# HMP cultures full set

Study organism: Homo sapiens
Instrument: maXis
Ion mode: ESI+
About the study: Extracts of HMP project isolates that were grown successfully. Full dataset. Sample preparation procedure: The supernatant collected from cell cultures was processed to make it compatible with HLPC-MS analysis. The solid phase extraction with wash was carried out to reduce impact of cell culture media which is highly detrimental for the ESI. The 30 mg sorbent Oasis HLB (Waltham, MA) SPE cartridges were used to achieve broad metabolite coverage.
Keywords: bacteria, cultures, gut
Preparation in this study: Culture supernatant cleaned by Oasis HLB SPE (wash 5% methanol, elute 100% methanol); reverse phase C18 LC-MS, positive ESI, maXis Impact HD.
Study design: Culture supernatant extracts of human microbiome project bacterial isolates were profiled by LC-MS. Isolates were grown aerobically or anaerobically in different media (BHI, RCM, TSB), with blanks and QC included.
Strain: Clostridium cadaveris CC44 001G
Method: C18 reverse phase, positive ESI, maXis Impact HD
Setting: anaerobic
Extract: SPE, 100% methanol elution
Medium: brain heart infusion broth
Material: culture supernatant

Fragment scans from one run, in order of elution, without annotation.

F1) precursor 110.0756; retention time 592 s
82.0641 ... 8
88.0079 ... 33
97.0120 ... 23
98.0018 ... 6
99.8869 ... 9
110.0744 ... 100

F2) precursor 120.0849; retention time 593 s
80.9466 ... 2
91.0569 ... 10
103.0573 ... 17
105.0729 ... 2
120.0846 ... 100

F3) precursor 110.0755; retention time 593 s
79.0017 ... 8
82.0672 ... 4
88.0073 ... 20
97.0124 ... 16
98.0087 ... 8
110.0745 ... 100

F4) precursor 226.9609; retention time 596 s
90.9807 ... 100
98.0986 ... 7
107.0493 ... 14
114.9593 ... 10
119.9796 ... 7
143.0734 ... 9
158.9694 ... 13
161.9681 ... 16
166.8241 ... 7
167.1656 ... 13
184.2117 ... 9
186.1081 ... 13
199.1292 ... 9

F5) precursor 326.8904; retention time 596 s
83.0885 ... 10
90.9788 ... 100
106.9694 ... 9
121.0776 ... 9
143.1101 ... 10
158.9696 ... 15
159.0997 ... 13
182.1099 ... 10
190.1054 ... 9
190.9095 ... 7
210.0680 ... 8
216.9239 ... 8
228.9695 ... 13
232.8811 ... 15
251.9212 ... 8
258.8977 ... 5
265.1594 ... 12
288.1375 ... 13
325.1648 ... 13
325.2965 ... 8
325.3454 ... 11

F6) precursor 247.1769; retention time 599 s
80.9496 ... 7
107.9723 ... 4
117.0770 ... 7
120.0854 ... 8
124.0898 ... 100
125.0935 ... 11
147.0850 ... 10
148.0915 ... 3
160.0805 ... 10
165.1043 ... 5
186.1142 ... 5
206.1494 ... 8
207.1348 ... 8
230.1053 ... 6

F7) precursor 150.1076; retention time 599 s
92.0511 ... 7
109.0554 ... 7
109.0804 ... 8
110.0754 ... 6
110.1031 ... 5
111.0716 ... 6
122.0742 ... 8
123.0926 ... 9
124.0971 ... 8
132.0832 ... 8
133.0855 ... 12
150.1096 ... 100

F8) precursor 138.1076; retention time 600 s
81.0436 ... 3
82.0687 ... 2
96.0692 ... 3
109.0759 ... 4
111.0920 ... 3
120.0604 ... 2
121.0864 ... 2
122.0755 ... 3
122.0961 ... 7
123.0763 ... 4
138.1071 ... 100
